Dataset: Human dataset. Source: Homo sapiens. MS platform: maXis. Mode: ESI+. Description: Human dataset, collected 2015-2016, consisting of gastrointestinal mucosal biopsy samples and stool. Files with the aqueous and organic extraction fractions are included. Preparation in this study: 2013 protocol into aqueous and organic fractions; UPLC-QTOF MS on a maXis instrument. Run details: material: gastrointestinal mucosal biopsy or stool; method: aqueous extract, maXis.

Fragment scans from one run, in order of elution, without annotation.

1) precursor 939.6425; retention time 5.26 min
MODERATE (10–30 %) at m/z 149.0777, 201.1260, 401.1729, 300.1213, 243.1375, 732.9671, 797.5006, 104.0547, 668.9220, 261.1138, 102.0560, 186.1252, 344.1855, 243.0861, 383.1626, 175.1222, 214.1582.
INTENSE (> 30 %) at m/z 260.1106, 129.1047, 215.1425, 187.1467, 373.1961.

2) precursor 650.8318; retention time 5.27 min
MODERATE (10–30 %) at m/z 120.0833, 215.1428, 110.0739, 175.1217, 373.1964, 186.1268, 149.0772, 240.1389, 104.0550, 102.0567, 300.1227, 203.0695, 243.0836, 197.1320, 244.0964, 233.1672, 304.1193, 453.8113.
INTENSE (> 30 %) at m/z 129.1052, 260.1104, 136.0778, 187.1471.

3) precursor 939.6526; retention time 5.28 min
MODERATE (10–30 %) at m/z 149.0781, 229.1246, 201.1287, 104.0557, 383.1677, 401.1770, 300.1265, 668.9193, 186.1291, 200.1457, 243.0878, 344.1922, 120.0844, 732.9697, 261.1175, 244.0980.
INTENSE (> 30 %) at m/z 260.1136, 129.1066, 373.1982, 187.1492, 215.1447, 243.1414.

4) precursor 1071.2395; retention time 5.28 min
FAINT (≤ 10 %) at m/z 848.4845, 262.1124.
MODERATE (10–30 %) at m/z 373.1994, 187.1496, 149.0784, 215.1450, 129.1061, 104.0557, 232.1168, 243.0859, 300.1260, 229.1244, 261.1152, 619.3417, 201.1295, 374.2031, 383.1702, 243.1408, 731.9452, 1017.1016, 401.1760.
INTENSE (> 30 %) at m/z 260.1129.

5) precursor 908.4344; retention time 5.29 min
INTENSE (> 30 %) at m/z 388.1081, 129.1054, 240.1024, 643.2695, 201.1285, 102.0573, 573.2277, 200.1072, 159.0948, 572.2370, 120.0836, 258.1197, 129.0690, 104.0562, 600.3388, 244.1049, 273.0802, 157.1031, 231.0671, 501.1954, 255.1534, 229.1199.

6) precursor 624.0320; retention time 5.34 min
FAINT (≤ 10 %) at m/z 477.9879.
MODERATE (10–30 %) at m/z 540.0059.
INTENSE (> 30 %) at m/z 622.0302.

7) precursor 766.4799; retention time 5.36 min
FAINT (≤ 10 %) at m/z 130.1079, 300.1245, 104.0553, 373.1949, 240.1378, 101.0722.
MODERATE (10–30 %) at m/z 260.1098, 159.0937, 110.0730, 102.0572, 186.1266, 187.1456, 201.1273, 240.1013, 358.1575, 233.1686, 149.0767, 129.0676, 215.1423.
INTENSE (> 30 %) at m/z 129.1048, 120.0828, 136.0779.

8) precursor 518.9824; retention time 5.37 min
MODERATE (10–30 %) at m/z 137.0647, 102.0687, 124.0829, 210.1194, 196.0886, 221.1457, 277.1012, 152.0681, 81.0578, 261.1151, 437.2328, 409.1884, 123.0711, 446.7608, 165.0747, 177.1454, 145.0842, 131.0667, 305.1634.
INTENSE (> 30 %) at m/z 133.0878, 177.1144, 144.0800.

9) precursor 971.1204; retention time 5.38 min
FAINT (≤ 10 %) at m/z 244.0971, 240.1389, 121.0884.
MODERATE (10–30 %) at m/z 201.0904, 136.0782, 225.1268, 171.1150, 155.0847, 191.1222, 183.1526, 143.1212, 339.2075, 129.1041, 313.1922, 263.1067, 208.1148.
INTENSE (> 30 %) at m/z 120.0833, 242.1541, 207.1163, 235.1120, 131.1204, 173.0948.

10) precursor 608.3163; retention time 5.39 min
MODERATE (10–30 %) at m/z 196.1495, 158.0816, 173.1341.
INTENSE (> 30 %) at m/z 156.0800, 110.0737, 129.1052, 232.1144, 267.1141, 570.2668, 380.1989, 239.1183, 231.1027, 328.1297, 271.1107, 463.2469, 102.0568, 120.0857, 201.1285, 467.2339, 153.1038, 457.1751, 439.1573.

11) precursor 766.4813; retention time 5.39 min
FAINT (≤ 10 %) at m/z 257.2008, 104.0563, 217.1400, 215.1435, 668.9188, 149.0771, 186.1266.
MODERATE (10–30 %) at m/z 110.0735, 159.0946, 201.1285, 260.1103, 187.1484, 240.1018, 226.1231, 102.0582, 201.0909, 185.0954, 300.1259, 195.0915.
INTENSE (> 30 %) at m/z 129.1048, 120.0834, 136.0781.

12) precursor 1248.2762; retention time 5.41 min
FAINT (≤ 10 %) at m/z 136.0742, 200.1025.
MODERATE (10–30 %) at m/z 465.1296, 129.1025, 431.1405, 313.1904, 225.1230, 243.1513, 120.0809, 305.0982, 536.1616, 339.2017, 214.1560, 1248.2778, 207.1136, 528.1900, 183.1517, 485.2341, 256.1305, 672.2767.
INTENSE (> 30 %) at m/z 242.1501, 131.1180.
